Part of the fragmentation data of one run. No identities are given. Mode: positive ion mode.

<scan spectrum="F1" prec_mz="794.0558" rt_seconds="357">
<mz>173.128 316.149 201.122 129.102 473.282 219.080 767.883 175.119 768.387 667.838 286.140 717.427 342.130 247.075 120.080 317.151 159.091 215.139 174.130 102.055 774.462 136.076 187.143 201.090 419.124 146.063 732.369 245.129</mz>
<ab>1.00 0.56 0.43 0.29 0.23 0.20 0.17 0.17 0.16 0.14 0.14 0.14 0.13 0.12 0.12 0.11 0.11 0.10 0.10 0.10 0.10 0.09 0.09 0.09 0.09 0.09 0.09 0.08</ab>
</scan>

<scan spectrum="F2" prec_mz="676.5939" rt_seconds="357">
<mz>159.114 187.109 110.070 120.080 298.176 245.077 231.126 195.090 159.089 129.103 173.132 215.139 582.342 463.762 442.281 302.128 244.161 358.165 554.242 168.065 243.136 433.262 171.116 188.107 129.062 165.101 487.279 141.104</mz>
<ab>1.00 0.37 0.33 0.29 0.27 0.27 0.24 0.19 0.19 0.18 0.16 0.15 0.14 0.14 0.14 0.14 0.13 0.13 0.13 0.13 0.13 0.13 0.13 0.13 0.12 0.12 0.12 0.12</ab>
</scan>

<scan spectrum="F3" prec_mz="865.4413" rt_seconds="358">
<mz>120.080 129.102 136.075 159.091 173.129 201.087 214.157 256.131 245.128 560.260 201.124 226.080 280.168 213.161 127.086 104.048 292.104 369.237 216.097 462.259 243.132 137.080 241.095 258.138 337.254 244.133 110.070 299.171</mz>
<ab>1.00 0.84 0.71 0.63 0.50 0.46 0.44 0.40 0.40 0.40 0.38 0.36 0.36 0.34 0.34 0.34 0.33 0.32 0.31 0.30 0.30 0.30 0.29 0.29 0.29 0.29 0.29 0.29</ab>
</scan>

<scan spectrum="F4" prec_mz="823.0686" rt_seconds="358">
<mz>173.127 316.150 129.102 201.123 120.079 811.895 811.396 240.137 174.057 219.081 104.050 717.418 560.315 711.357 110.069 159.091 216.101 234.119 505.280 213.161 126.022 775.879 146.061 172.073 439.225 399.221 136.074 130.108</mz>
<ab>1.00 0.73 0.69 0.37 0.31 0.30 0.24 0.20 0.19 0.19 0.19 0.19 0.18 0.18 0.17 0.17 0.17 0.16 0.16 0.16 0.15 0.15 0.15 0.15 0.15 0.15 0.14 0.14</ab>
</scan>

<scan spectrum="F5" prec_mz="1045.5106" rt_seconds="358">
<mz>357.142 129.101 229.083 244.094 120.079 1045.517 554.246 136.078 201.125 212.104 159.088 246.110 470.222 133.061 878.773 358.143 242.150 425.199 340.158 994.511 369.140 397.181 979.586 278.159 911.471 274.112 571.268 259.112</mz>
<ab>1.00 0.64 0.50 0.44 0.40 0.32 0.30 0.30 0.28 0.27 0.26 0.24 0.24 0.23 0.21 0.20 0.20 0.20 0.20 0.20 0.19 0.19 0.19 0.19 0.19 0.18 0.18 0.18</ab>
</scan>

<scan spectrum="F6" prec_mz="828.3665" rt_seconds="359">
<mz>120.080 129.102 136.075 217.084 175.121 227.177 462.253 169.097 226.120 169.135 216.095 527.208 201.124 231.107 244.135 261.054 227.106 171.076 516.265 104.051 478.969 186.124 276.128 337.253 364.154 453.223 630.335 183.149</mz>
<ab>1.00 0.51 0.40 0.27 0.24 0.21 0.21 0.21 0.20 0.20 0.19 0.19 0.18 0.18 0.18 0.18 0.17 0.17 0.17 0.17 0.17 0.17 0.17 0.16 0.16 0.16 0.16 0.16</ab>
</scan>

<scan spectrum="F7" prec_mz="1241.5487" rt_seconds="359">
<mz>397.249 257.168 1241.537 1237.335 560.249 219.083 359.233 120.079 204.080 491.163 865.443 244.088 1097.220 188.112 1237.701 1041.349 408.120 314.137 555.253 750.144 129.098 770.437 986.468 1092.084 256.138 643.250 979.387 1149.978</mz>
<ab>1.00 0.90 0.83 0.83 0.81 0.80 0.74 0.73 0.71 0.71 0.71 0.70 0.70 0.67 0.66 0.64 0.64 0.63 0.61 0.60 0.59 0.59 0.59 0.59 0.58 0.58 0.58 0.58</ab>
</scan>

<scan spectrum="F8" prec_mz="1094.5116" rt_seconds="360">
<mz>229.155 344.177 136.074 1094.515 228.133 345.183 230.156 298.145 387.180 129.101 980.937 1085.050 622.035 299.179 211.147 245.073 695.350 183.149 360.143 981.446 1092.288 413.201 294.135 373.132 414.208 848.455 110.072 329.185</mz>
<ab>1.00 0.50 0.43 0.21 0.20 0.20 0.19 0.16 0.15 0.15 0.15 0.15 0.14 0.14 0.14 0.14 0.13 0.13 0.13 0.13 0.13 0.13 0.13 0.13 0.13 0.13 0.12 0.12</ab>
</scan>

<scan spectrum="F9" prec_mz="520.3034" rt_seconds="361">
<mz>520.307 148.003 129.101 518.309 456.304 217.137 486.269 286.142 245.074 157.132 345.138 483.304 338.250 143.116 464.266 131.085 185.053 150.001 129.071 136.083 187.071 139.051 213.079 447.294 157.101 457.316 229.192 243.119</mz>
<ab>1.00 0.84 0.40 0.26 0.26 0.21 0.21 0.19 0.19 0.18 0.18 0.16 0.15 0.15 0.15 0.14 0.13 0.13 0.12 0.12 0.12 0.12 0.12 0.12 0.11 0.11 0.11 0.11</ab>
</scan>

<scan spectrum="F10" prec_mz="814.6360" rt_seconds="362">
<mz>173.128 201.123 316.153 129.103 120.080 174.131 317.154 247.073 136.075 674.841 362.102 171.075 219.079 143.116 186.125 389.146 187.145 286.137 169.057 207.114 804.384 439.224 295.139 399.225 159.088 302.154 314.172 241.083</mz>
<ab>1.00 0.43 0.30 0.18 0.17 0.15 0.15 0.14 0.12 0.11 0.11 0.11 0.10 0.09 0.08 0.08 0.08 0.08 0.08 0.07 0.07 0.07 0.07 0.07 0.07 0.07 0.07 0.06</ab>
</scan>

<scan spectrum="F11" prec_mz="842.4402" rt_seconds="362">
<mz>129.102 120.080 482.269 288.101 110.070 136.075 186.127 146.064 284.173 181.098 280.165 159.091 197.127 226.118 215.139 481.768 201.125 191.083 155.080 212.104 774.457 199.106 244.129 370.247 203.118 217.130 234.123 285.183</mz>
<ab>1.00 0.74 0.46 0.46 0.44 0.30 0.29 0.28 0.25 0.25 0.23 0.21 0.21 0.21 0.21 0.21 0.20 0.20 0.20 0.19 0.19 0.19 0.18 0.18 0.18 0.17 0.17 0.17</ab>
</scan>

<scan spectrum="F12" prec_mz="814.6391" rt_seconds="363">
<mz>173.128 316.150 120.080 136.074 129.103 201.124 242.151 150.057 674.837 211.140 209.094 202.127 173.093 243.130 127.085 207.112 110.070 169.096 174.134 244.124 219.080 103.054 240.131 175.118 396.234 227.100 197.131 171.078</mz>
<ab>1.00 0.34 0.33 0.30 0.29 0.25 0.14 0.13 0.12 0.12 0.11 0.11 0.11 0.11 0.11 0.11 0.11 0.11 0.11 0.11 0.11 0.10 0.10 0.10 0.10 0.10 0.09 0.09</ab>
</scan>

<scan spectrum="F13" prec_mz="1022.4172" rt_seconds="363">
<mz>542.234 471.195 159.093 329.155 705.296 357.152 543.233 436.152 120.080 358.155 187.144 216.097 419.143 232.075 316.112 187.105 244.100 205.078 516.652 129.100 518.326 301.131 780.302 187.081 717.934 706.297 199.105 394.138</mz>
<ab>1.00 0.60 0.48 0.43 0.40 0.37 0.35 0.28 0.27 0.26 0.25 0.23 0.23 0.21 0.21 0.20 0.20 0.20 0.19 0.19 0.19 0.19 0.18 0.18 0.18 0.18 0.17 0.17</ab>
</scan>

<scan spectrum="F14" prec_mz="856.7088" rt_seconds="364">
<mz>129.102 120.079 136.075 159.090 102.054 187.142 183.150 211.141 226.121 235.106 355.258 110.070 187.076 443.235 488.258 217.081 707.346 131.118 277.122 229.120 213.048 173.127 212.104 802.406 230.073 264.134 195.112 126.052</mz>
<ab>1.00 0.64 0.51 0.45 0.42 0.42 0.39 0.34 0.33 0.33 0.32 0.32 0.31 0.30 0.30 0.29 0.29 0.28 0.28 0.27 0.26 0.26 0.26 0.26 0.26 0.26 0.26 0.25</ab>
</scan>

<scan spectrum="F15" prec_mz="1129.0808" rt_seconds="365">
<mz>120.080 694.094 136.074 159.090 187.108 628.316 659.329 527.472 480.274 242.128 817.080 1047.549 126.056 226.121 989.421 343.233 365.195 375.196 138.060 110.072 659.599 261.181 502.254 201.124 549.882 141.098 173.088 259.102</mz>
<ab>1.00 0.49 0.48 0.45 0.44 0.43 0.38 0.36 0.36 0.30 0.30 0.30 0.29 0.29 0.29 0.29 0.29 0.29 0.28 0.28 0.28 0.28 0.27 0.27 0.27 0.26 0.26 0.26</ab>
</scan>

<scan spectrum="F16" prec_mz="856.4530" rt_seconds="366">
<mz>120.080 136.074 129.102 186.127 228.137 357.161 187.108 501.230 684.351 216.098 343.147 187.143 230.082 130.062 173.123 183.148 159.090 243.135 298.137 201.122 490.246 371.179 203.140 731.349 601.293 805.913 235.104 202.078</mz>
<ab>1.00 0.96 0.88 0.65 0.60 0.50 0.48 0.46 0.44 0.43 0.41 0.41 0.41 0.40 0.39 0.39 0.39 0.38 0.37 0.36 0.35 0.34 0.33 0.33 0.31 0.31 0.31 0.30</ab>
</scan>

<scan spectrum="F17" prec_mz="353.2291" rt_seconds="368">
<mz>353.229 107.086 184.070 251.094 287.074 334.175 300.110 136.918 206.039 327.951 188.153 226.141 270.089 310.081 109.103 256.119 263.154 131.932 160.074 175.120 195.098 117.067 198.095 281.120 284.954 320.344 331.992 282.132</mz>
<ab>1.00 0.14 0.08 0.08 0.08 0.08 0.08 0.08 0.08 0.08 0.08 0.08 0.08 0.08 0.08 0.08 0.08 0.07 0.07 0.07 0.07 0.07 0.07 0.07 0.07 0.07 0.07 0.07</ab>
</scan>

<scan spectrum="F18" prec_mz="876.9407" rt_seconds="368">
<mz>401.165 330.131 161.089 259.093 500.234 690.349 285.155 120.080 241.081 129.101 654.825 797.397 501.240 598.288 186.088 129.063 747.869 655.329 215.136 690.857 374.208 302.134 228.134 331.130 136.075 173.128 716.329 485.273</mz>
<ab>1.00 0.84 0.29 0.27 0.26 0.22 0.21 0.20 0.20 0.18 0.17 0.17 0.17 0.16 0.16 0.15 0.14 0.14 0.13 0.13 0.13 0.12 0.12 0.12 0.12 0.12 0.11 0.11</ab>
</scan>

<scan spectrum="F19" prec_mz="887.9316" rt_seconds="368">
<mz>887.930 330.129 401.166 120.081 129.100 259.091 241.081 331.131 302.132 258.106 136.077 171.111 569.257 102.053 300.145 183.112 161.089 884.753 696.339 716.317 266.118 187.102 187.144 500.239 467.216 249.120 252.121 201.121</mz>
<ab>1.00 0.94 0.76 0.34 0.30 0.27 0.24 0.24 0.22 0.22 0.21 0.17 0.16 0.16 0.16 0.16 0.15 0.14 0.14 0.14 0.14 0.13 0.13 0.13 0.13 0.13 0.13 0.13</ab>
</scan>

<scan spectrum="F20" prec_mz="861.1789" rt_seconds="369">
<mz>129.103 187.107 245.079 215.139 120.081 791.446 183.146 234.124 141.103 110.072 790.462 300.158 136.074 309.160 229.120 622.035 185.091 684.410 145.097 167.074 614.338 217.100 226.159 244.099 499.276 375.196 500.244 245.139</mz>
<ab>1.00 0.49 0.36 0.33 0.30 0.30 0.29 0.28 0.28 0.27 0.27 0.26 0.26 0.23 0.23 0.22 0.22 0.22 0.21 0.21 0.20 0.20 0.20 0.20 0.20 0.20 0.20 0.19</ab>
</scan>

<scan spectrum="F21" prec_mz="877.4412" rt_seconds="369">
<mz>401.165 330.129 120.079 136.076 259.093 500.233 159.089 285.155 241.083 155.083 110.072 129.102 302.136 240.132 569.252 598.289 796.396 160.095 501.239 254.150 402.176 214.119 215.138 747.850 796.903 587.276 213.159 300.148</mz>
<ab>1.00 0.81 0.69 0.55 0.53 0.50 0.43 0.37 0.36 0.34 0.33 0.33 0.32 0.31 0.30 0.28 0.28 0.27 0.27 0.27 0.26 0.24 0.24 0.24 0.24 0.24 0.23 0.23</ab>
</scan>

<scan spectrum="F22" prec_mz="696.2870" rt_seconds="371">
<mz>696.283 515.708 110.069 129.104 450.188 486.187 414.666 159.090 661.266 441.692 183.115 442.277 136.075 338.149 415.174 530.197 216.093 120.080 344.139 140.069 215.142 638.260 450.690 459.174 665.352 143.114 541.217 240.137</mz>
<ab>1.00 0.71 0.62 0.61 0.51 0.46 0.39 0.39 0.38 0.36 0.35 0.34 0.30 0.29 0.29 0.29 0.29 0.29 0.28 0.26 0.26 0.26 0.25 0.25 0.25 0.25 0.25 0.25</ab>
</scan>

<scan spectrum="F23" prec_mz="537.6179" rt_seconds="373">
<mz>201.123 136.075 129.102 217.082 405.205 202.127 251.101 518.287 380.144 175.117 156.100 189.085 171.075 270.179 184.095 229.119 169.131 260.140 388.186 142.085 203.104 280.105 249.161 218.079 277.158 304.164 116.071 227.172</mz>
<ab>1.00 0.66 0.40 0.28 0.21 0.20 0.19 0.17 0.16 0.15 0.12 0.11 0.11 0.10 0.10 0.09 0.09 0.09 0.09 0.08 0.08 0.08 0.08 0.08 0.07 0.07 0.07 0.07</ab>
</scan>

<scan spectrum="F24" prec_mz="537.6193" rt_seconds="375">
<mz>201.121 136.076 217.082 129.102 175.118 229.115 156.100 380.144 189.086 251.105 518.287 202.126 392.187 127.090 183.110 519.297 355.270 141.107 249.161 230.129 130.107 129.064 405.209 423.285 501.267 203.101 233.090 504.201</mz>
<ab>1.00 0.67 0.44 0.33 0.28 0.24 0.21 0.19 0.18 0.17 0.17 0.17 0.16 0.16 0.15 0.15 0.15 0.14 0.13 0.13 0.12 0.12 0.12 0.12 0.12 0.11 0.11 0.11</ab>
</scan>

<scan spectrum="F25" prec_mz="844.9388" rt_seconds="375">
<mz>129.102 219.133 187.144 110.070 136.075 470.240 329.179 688.354 644.004 159.091 741.345 242.148 343.189 173.125 195.114 736.357 348.200 353.170 101.072 201.123 185.166 187.105 229.118 173.092 244.094 120.080 257.132 342.198</mz>
<ab>1.00 0.89 0.68 0.62 0.60 0.59 0.55 0.53 0.51 0.50 0.50 0.47 0.45 0.43 0.43 0.43 0.42 0.42 0.41 0.41 0.39 0.39 0.38 0.38 0.38 0.36 0.35 0.35</ab>
</scan>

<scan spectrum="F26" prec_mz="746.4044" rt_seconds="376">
<mz>136.075 746.402 129.103 120.081 175.120 157.134 201.124 240.131 631.385 185.093 518.288 260.141 202.078 405.207 512.292 197.129 130.063 185.129 241.127 186.087 642.356 143.116 670.345 187.144 195.073 233.165 272.174 185.053</mz>
<ab>1.00 0.75 0.72 0.58 0.34 0.34 0.33 0.31 0.29 0.28 0.28 0.28 0.23 0.23 0.22 0.21 0.20 0.20 0.20 0.19 0.19 0.18 0.18 0.18 0.18 0.18 0.18 0.17</ab>
</scan>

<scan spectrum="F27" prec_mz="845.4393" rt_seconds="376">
<mz>129.102 110.070 136.075 120.078 219.135 159.092 143.080 229.107 598.298 225.122 387.218 201.123 688.361 622.303 191.084 492.271 186.124 329.186 347.182 243.136 644.013 187.143 270.180 673.344 741.408 372.185 375.161 173.130</mz>
<ab>1.00 0.87 0.83 0.76 0.53 0.52 0.45 0.40 0.38 0.36 0.35 0.35 0.34 0.32 0.31 0.31 0.31 0.31 0.31 0.30 0.28 0.27 0.27 0.27 0.26 0.26 0.26 0.26</ab>
</scan>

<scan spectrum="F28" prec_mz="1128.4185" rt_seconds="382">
<mz>120.080 811.446 244.167 183.146 259.104 406.227 277.131 601.322 165.101 502.245 187.105 334.142 406.727 812.450 518.250 211.146 345.144 201.121 355.190 489.267 569.303 330.125 745.388 136.073 232.127 387.179 276.140 696.348</mz>
<ab>1.00 0.62 0.39 0.29 0.28 0.27 0.26 0.26 0.26 0.26 0.25 0.23 0.23 0.22 0.22 0.21 0.19 0.18 0.18 0.18 0.18 0.18 0.17 0.17 0.17 0.17 0.16 0.16</ab>
</scan>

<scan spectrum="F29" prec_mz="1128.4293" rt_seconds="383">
<mz>120.079 406.231 811.463 334.147 812.470 121.085 812.440 136.075 129.099 714.404 276.132 387.195 159.089 812.448 502.241 244.164 568.294 231.108 601.316 219.152 878.207 202.093 309.155 622.028 229.117 922.458 258.149 560.294</mz>
<ab>1.00 0.73 0.68 0.38 0.37 0.37 0.35 0.32 0.32 0.27 0.25 0.25 0.24 0.24 0.23 0.23 0.23 0.22 0.21 0.21 0.19 0.19 0.19 0.18 0.18 0.18 0.17 0.17</ab>
</scan>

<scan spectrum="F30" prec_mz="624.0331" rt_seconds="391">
<mz>622.028 540.004 558.014 477.987 475.992 393.971 455.983 624.032 541.008 331.953 413.976</mz>
<ab>1.00 0.16 0.05 0.05 0.04 0.04 0.03 0.03 0.03 0.03 0.03</ab>
</scan>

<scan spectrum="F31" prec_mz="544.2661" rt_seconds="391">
<mz>544.269 526.236 542.248 538.247 510.228 527.274 446.190 508.247 527.245 520.241 170.110 536.248 502.255 425.973 433.999 93.069 157.097 197.126 528.244 285.115 325.217 340.055 474.189 180.093 411.161 431.714 163.080 177.164</mz>
<ab>1.00 0.34 0.26 0.18 0.17 0.17 0.16 0.13 0.13 0.12 0.12 0.12 0.11 0.11 0.11 0.11 0.11 0.11 0.11 0.10 0.10 0.10 0.10 0.10 0.10 0.10 0.10 0.10</ab>
</scan>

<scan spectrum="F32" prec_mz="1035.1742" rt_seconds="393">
<mz>129.101 159.089 120.081 110.069 102.054 893.347 464.275 213.084 136.076 217.074 221.129 229.096 212.100 358.172 215.152 301.148 634.321 242.150 153.101 231.102 132.078 382.198 505.226 416.204 814.398 548.287 342.139 429.235</mz>
<ab>1.00 0.73 0.69 0.51 0.49 0.46 0.44 0.43 0.40 0.39 0.38 0.38 0.38 0.38 0.37 0.35 0.35 0.34 0.33 0.32 0.31 0.31 0.31 0.30 0.30 0.29 0.29 0.29</ab>
</scan>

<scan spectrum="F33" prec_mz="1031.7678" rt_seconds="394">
<mz>159.089 129.100 464.277 136.075 217.136 120.080 130.064 230.085 538.253 653.324 710.737 365.185 645.320 912.429 1029.547 155.082 544.269 622.013 521.217 171.110 138.051 187.076 110.071 403.189 475.271 283.113 103.061 426.203</mz>
<ab>1.00 0.90 0.89 0.75 0.50 0.43 0.43 0.41 0.38 0.38 0.37 0.36 0.36 0.36 0.36 0.36 0.34 0.34 0.33 0.33 0.33 0.33 0.31 0.31 0.31 0.30 0.30 0.30</ab>
</scan>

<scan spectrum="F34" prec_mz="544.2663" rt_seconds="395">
<mz>544.264 508.245 526.256 542.248 339.266 503.244 201.160 509.240 211.147 541.239 321.256 465.231 479.792 201.121 348.210 421.218 136.086 332.163 185.117 208.104 410.694 522.195 259.106 460.218 356.064 412.045 476.681 496.900</mz>
<ab>1.00 0.16 0.13 0.13 0.10 0.08 0.07 0.07 0.06 0.06 0.06 0.06 0.06 0.06 0.05 0.05 0.05 0.05 0.05 0.05 0.05 0.05 0.05 0.05 0.05 0.05 0.05 0.05</ab>
</scan>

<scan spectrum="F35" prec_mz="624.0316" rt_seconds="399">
<mz>622.029 540.006 477.989 558.014 475.993 624.034 393.971 541.006 455.988</mz>
<ab>1.00 0.13 0.05 0.04 0.03 0.03 0.03 0.03 0.02</ab>
</scan>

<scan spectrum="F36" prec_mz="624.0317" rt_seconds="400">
<mz>622.029 540.005 477.990 558.014 475.991 393.970 624.030 455.986 415.976 331.953 541.007</mz>
<ab>1.00 0.14 0.06 0.04 0.03 0.03 0.03 0.02 0.02 0.02 0.02</ab>
</scan>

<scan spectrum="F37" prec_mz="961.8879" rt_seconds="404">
<mz>110.070 129.102 120.080 464.282 201.118 136.076 183.144 169.097 734.673 104.052 211.146 300.154 743.395 159.092 155.080 132.076 102.053 169.132 185.093 836.201 245.129 960.260 428.245 326.175 757.301 401.176 173.127 579.253</mz>
<ab>1.00 0.85 0.73 0.51 0.47 0.47 0.43 0.39 0.38 0.36 0.35 0.35 0.35 0.34 0.34 0.34 0.33 0.32 0.29 0.28 0.28 0.28 0.28 0.27 0.27 0.27 0.26 0.26</ab>
</scan>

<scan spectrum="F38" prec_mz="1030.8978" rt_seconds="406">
<mz>129.100 136.076 159.090 120.081 201.122 143.118 214.117 272.156 710.407 504.270 186.117 127.081 462.276 173.133 435.225 230.121 102.053 1015.539 155.079 891.450 226.118 359.134 1027.519 836.430 314.159 464.293 130.066 697.335</mz>
<ab>1.00 0.39 0.32 0.31 0.23 0.21 0.20 0.20 0.19 0.19 0.18 0.18 0.18 0.17 0.17 0.17 0.16 0.16 0.16 0.16 0.16 0.16 0.16 0.16 0.16 0.16 0.15 0.15</ab>
</scan>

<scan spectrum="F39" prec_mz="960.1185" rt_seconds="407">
<mz>129.101 120.079 136.075 159.093 110.070 282.176 217.080 212.104 203.127 119.045 503.240 130.064 240.135 141.101 215.137 200.142 529.270 201.087 315.148 186.081 847.383 399.218 213.161 779.081 614.380 355.201 817.226 169.135</mz>
<ab>1.00 0.81 0.54 0.47 0.36 0.33 0.28 0.27 0.26 0.26 0.25 0.25 0.24 0.23 0.23 0.22 0.22 0.22 0.22 0.21 0.21 0.21 0.21 0.21 0.21 0.20 0.20 0.20</ab>
</scan>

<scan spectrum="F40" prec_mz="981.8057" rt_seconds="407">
<mz>129.101 136.075 120.079 169.096 173.127 197.129 227.104 157.134 302.153 417.183 773.558 143.118 226.118 201.125 242.150 159.094 968.603 300.150 216.102 817.024 931.505 209.061 121.083 682.867 229.124 686.354 213.092 618.330</mz>
<ab>1.00 0.88 0.59 0.50 0.41 0.35 0.33 0.28 0.27 0.27 0.27 0.26 0.26 0.25 0.25 0.24 0.24 0.23 0.23 0.23 0.23 0.23 0.22 0.22 0.22 0.22 0.21 0.21</ab>
</scan>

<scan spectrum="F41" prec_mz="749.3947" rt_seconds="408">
<mz>120.080 129.101 136.074 201.124 169.134 130.065 173.127 217.132 171.113 300.152 197.128 637.328 119.047 169.095 102.054 159.090 226.117 183.148 181.062 143.114 240.134 167.083 186.088 187.109 201.089 173.090 110.070 141.098</mz>
<ab>1.00 0.83 0.63 0.58 0.37 0.30 0.29 0.29 0.28 0.27 0.27 0.26 0.25 0.24 0.24 0.23 0.23 0.22 0.22 0.22 0.22 0.21 0.21 0.21 0.21 0.20 0.20 0.19</ab>
</scan>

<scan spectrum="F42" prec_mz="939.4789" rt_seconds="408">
<mz>129.101 136.074 120.080 173.126 159.091 130.064 230.149 300.154 228.130 187.107 201.124 215.138 869.488 157.135 216.097 315.147 229.124 169.097 261.162 110.071 183.111 185.091 937.924 260.108 227.103 199.107 319.134 383.227</mz>
<ab>1.00 0.51 0.49 0.47 0.45 0.36 0.34 0.33 0.32 0.32 0.31 0.30 0.30 0.29 0.29 0.28 0.26 0.25 0.25 0.24 0.24 0.24 0.24 0.23 0.23 0.22 0.22 0.22</ab>
</scan>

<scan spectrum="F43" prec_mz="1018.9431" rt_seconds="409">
<mz>129.103 136.074 343.150 215.133 173.129 975.526 120.081 130.063 228.125 101.072 970.155 229.123 756.365 143.117 952.455 616.293 1017.290 197.163 282.178 159.091 244.140 483.250 102.063 274.113 839.390 902.473 386.233 967.743</mz>
<ab>1.00 0.41 0.39 0.37 0.36 0.36 0.34 0.34 0.34 0.33 0.33 0.33 0.32 0.32 0.31 0.30 0.30 0.29 0.29 0.28 0.28 0.28 0.28 0.27 0.27 0.27 0.27 0.27</ab>
</scan>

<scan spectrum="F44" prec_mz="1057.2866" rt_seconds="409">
<mz>129.104 136.075 173.127 316.157 201.119 219.078 183.117 229.115 120.079 242.150 265.122 159.094 348.155 300.147 169.134 331.146 169.098 171.109 212.103 984.281 243.109 202.132 906.462 197.128 235.103 312.133 951.535 181.065</mz>
<ab>1.00 0.70 0.56 0.47 0.40 0.39 0.37 0.35 0.33 0.31 0.31 0.30 0.28 0.27 0.26 0.26 0.26 0.26 0.26 0.26 0.26 0.25 0.25 0.25 0.25 0.25 0.25 0.24</ab>
</scan>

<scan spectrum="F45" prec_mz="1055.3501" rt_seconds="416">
<mz>244.090 129.101 120.080 136.075 199.107 358.139 201.122 227.102 173.127 200.143 431.266 357.138 470.219 169.099 173.092 316.148 159.090 677.114 215.141 195.111 637.367 229.083 676.208 243.156 932.775 185.163 242.192 242.150</mz>
<ab>1.00 0.96 0.91 0.65 0.53 0.51 0.47 0.46 0.42 0.41 0.40 0.39 0.38 0.37 0.36 0.36 0.35 0.34 0.33 0.33 0.32 0.31 0.31 0.31 0.30 0.30 0.30 0.29</ab>
</scan>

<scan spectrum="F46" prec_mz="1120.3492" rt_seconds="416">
<mz>244.092 357.138 246.107 120.079 229.082 136.076 470.221 357.166 201.087 129.103 114.055 231.098 226.082 215.135 358.145 319.197 313.111 187.070 199.107 571.272 227.070 229.118 709.330 218.150 710.336 326.129 227.102 801.371</mz>
<ab>1.00 0.60 0.46 0.45 0.37 0.31 0.29 0.29 0.28 0.28 0.24 0.23 0.21 0.21 0.20 0.20 0.19 0.19 0.19 0.18 0.18 0.18 0.18 0.17 0.17 0.16 0.16 0.16</ab>
</scan>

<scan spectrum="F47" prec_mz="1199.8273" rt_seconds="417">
<mz>244.092 357.139 120.080 319.194 246.106 226.080 129.101 229.081 133.060 581.270 553.260 450.236 470.221 218.149 147.112 358.143 343.158 571.268 488.203 422.162 227.102 104.052 242.153 245.096 440.167 557.262 201.091 187.072</mz>
<ab>1.00 0.64 0.45 0.34 0.31 0.25 0.25 0.23 0.21 0.20 0.20 0.19 0.18 0.18 0.17 0.16 0.16 0.16 0.15 0.14 0.14 0.14 0.14 0.14 0.14 0.14 0.14 0.13</ab>
</scan>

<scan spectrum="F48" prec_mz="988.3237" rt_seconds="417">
<mz>244.091 120.080 357.139 129.102 229.081 231.099 136.075 246.106 133.060 450.241 245.093 199.107 187.142 159.079 226.082 258.108 709.332 228.134 227.099 173.057 201.124 186.088 319.199 488.212 369.164 155.082 357.171 181.059</mz>
<ab>1.00 0.87 0.72 0.71 0.59 0.52 0.48 0.46 0.42 0.38 0.37 0.37 0.36 0.35 0.33 0.32 0.32 0.31 0.31 0.29 0.29 0.28 0.25 0.25 0.24 0.24 0.23 0.23</ab>
</scan>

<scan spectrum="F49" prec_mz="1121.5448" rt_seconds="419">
<mz>244.092 357.140 229.081 120.079 133.061 246.108 470.223 319.195 357.174 227.101 129.100 358.138 218.151 709.334 235.106 955.466 159.076 213.085 328.144 197.130 114.054 682.296 136.073 187.143 229.111 488.202 471.223 101.072</mz>
<ab>1.00 0.72 0.60 0.52 0.40 0.39 0.37 0.34 0.33 0.27 0.26 0.26 0.25 0.25 0.24 0.21 0.20 0.20 0.20 0.20 0.20 0.20 0.19 0.19 0.19 0.19 0.17 0.17</ab>
</scan>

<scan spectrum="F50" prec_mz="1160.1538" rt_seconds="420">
<mz>244.093 129.099 120.080 136.076 197.126 216.097 357.136 272.160 229.080 110.072 470.215 965.496 101.069 504.251 955.457 319.194 462.270 340.151 701.320 343.165 994.522 211.109 199.107 673.290 693.332 569.293 202.116 247.073</mz>
<ab>1.00 0.66 0.59 0.54 0.54 0.43 0.40 0.37 0.32 0.31 0.30 0.29 0.29 0.28 0.27 0.27 0.27 0.25 0.25 0.25 0.25 0.25 0.24 0.24 0.24 0.24 0.24 0.24</ab>
</scan>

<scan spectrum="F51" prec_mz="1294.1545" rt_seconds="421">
<mz>244.090 357.144 229.081 357.175 358.139 470.224 571.276 129.103 554.251 442.227 340.152 528.224 1239.617 133.064 399.192 104.051 246.109 412.211 330.145 218.153 120.082 136.075 199.107 407.179 343.162 114.056 360.154 226.079</mz>
<ab>1.00 0.80 0.51 0.41 0.26 0.22 0.22 0.21 0.21 0.20 0.20 0.20 0.20 0.19 0.19 0.19 0.18 0.18 0.17 0.17 0.17 0.17 0.17 0.17 0.16 0.16 0.16 0.16</ab>
</scan>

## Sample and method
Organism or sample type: Mus musculus
Instrument: maXis
Preparation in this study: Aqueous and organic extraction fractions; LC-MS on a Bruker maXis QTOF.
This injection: extract: aqueous
Dataset: Mouse dataset
Keywords: Mouse
